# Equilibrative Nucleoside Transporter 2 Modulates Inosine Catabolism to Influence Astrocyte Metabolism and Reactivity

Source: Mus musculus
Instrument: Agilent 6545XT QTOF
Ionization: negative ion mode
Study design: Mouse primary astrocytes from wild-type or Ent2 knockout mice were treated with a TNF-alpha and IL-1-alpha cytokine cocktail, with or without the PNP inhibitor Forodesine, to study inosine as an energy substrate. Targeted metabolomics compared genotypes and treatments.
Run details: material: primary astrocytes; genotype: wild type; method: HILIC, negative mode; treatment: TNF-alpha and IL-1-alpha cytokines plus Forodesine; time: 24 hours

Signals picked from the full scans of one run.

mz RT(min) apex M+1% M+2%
483.1 11.49 4.7e2 - -
623.1 11.49 4.4e2 - -
434.1 11.49 4.0e2 - -
456.0 11.49 3.9e2 - -
120.0 11.49 6.1e2 - -
435.1 11.50 3.0e3 - -
477.4 11.50 5.4e2 - -
352.4 11.50 3.6e2 - -
451.5 11.51 4.3e2 - -
463.4 11.51 4.1e2 - -
375.1 11.51 3.8e2 - -
468.7 11.52 4.7e2 - -
463.1 11.53 6.0e2 - -
208.0 11.53 5.8e2 - -
544.1 11.53 4.1e2 - -
272.1 11.53 3.9e2 - -
312.1 11.54 3.9e2 - -
282.7 11.54 3.8e2 - -
489.7 11.54 5.9e2 - -
396.8 11.55 4.8e2 - -
259.6 11.56 1.4e3 - -
189.0 11.56 7.8e2 - -
260.1 11.56 6.1e2 - -
251.0 11.56 5.4e2 - -
456.0 11.57 5.2e2 - -
147.0 11.59 1.1e3 - -
372.1 11.59 4.9e2 - -
234.0 11.59 8.8e2 - -
375.1 11.59 4.2e2 - -
434.1 11.59 4.1e2 - -
467.0 11.60 7.5e2 - -
617.1 11.60 5.5e2 - -
550.1 11.60 4.8e2 - -
617.4 11.60 4.1e2 - -
463.0 11.61 5.9e2 - -
79.0 11.61 4.2e2 - -
303.5 11.62 7.2e2 - -
467.1 11.63 7.3e2 - -
416.1 11.63 5.7e2 - -
451.7 11.63 5.2e2 - -
451.8 11.63 3.7e2 - -
197.0 11.64 1.3e3 - -
469.1 11.64 6.2e2 - -
490.1 11.64 4.0e2 - -
164.0 11.64 1.7e3 - -
344.0 11.64 4.8e2 - -
484.4 11.64 4.6e2 - -
426.1 11.65 6.7e2 - -
456.1 11.65 5.9e2 - -
79.0 11.65 4.1e2 - -
471.4 11.67 4.9e2 - -
417.1 11.68 6.2e2 - -
120.0 11.68 6.1e2 - -
396.1 11.68 3.6e2 - -
489.1 11.69 5.7e2 - -
460.1 11.69 4.3e2 - -
80.9 11.69 3.7e2 - -
395.1 11.69 3.6e2 - -
252.0 11.72 9.5e2 - -
233.0 11.72 4.0e2 - -
489.4 11.73 6.7e2 - -
467.3 11.73 5.3e2 - -
381.7 11.73 4.2e2 - -
120.0 11.74 5.7e2 - -
281.1 11.74 4.3e2 - -
608.1 11.75 5.1e2 - -
478.4 11.78 3.9e2 - -
471.3 11.79 3.8e2 - -
456.4 11.79 3.7e2 - -
463.1 11.79 6.7e2 - -
272.1 11.80 4.2e2 - -
451.5 11.81 4.1e2 - -
475.1 11.83 4.3e2 - -
483.7 11.84 1.2e3 - -
456.1 11.84 4.8e2 - -
347.1 11.85 4.0e2 - -
544.8 11.87 5.0e2 - -
463.1 11.88 6.4e2 - -
463.4 11.90 3.7e2 - -
550.8 11.90 3.7e2 - -
454.1 11.91 3.6e2 - -
463.0 11.93 7.6e2 - -
617.4 11.93 3.9e2 - -
146.0 11.94 1.2e4 - -
451.9 11.95 3.6e2 - -
483.4 11.96 1.0e3 - -
475.1 11.97 3.6e2 - -
477.7 11.98 1.0e3 - -
463.0 11.99 6.8e2 - -
467.3 11.99 4.4e2 - -
484.1 12.02 7.8e2 - -
478.1 12.02 7.3e2 - -
281.5 12.03 3.6e2 - -
471.4 12.11 3.8e2 - -
120.0 12.14 4.6e2 - -
463.0 12.16 5.5e2 - -
83.0 12.20 1.3e3 - -
98.9 12.21 2.2e4 - -
100.9 12.24 5.9e3 - -
463.0 12.29 4.5e2 - -
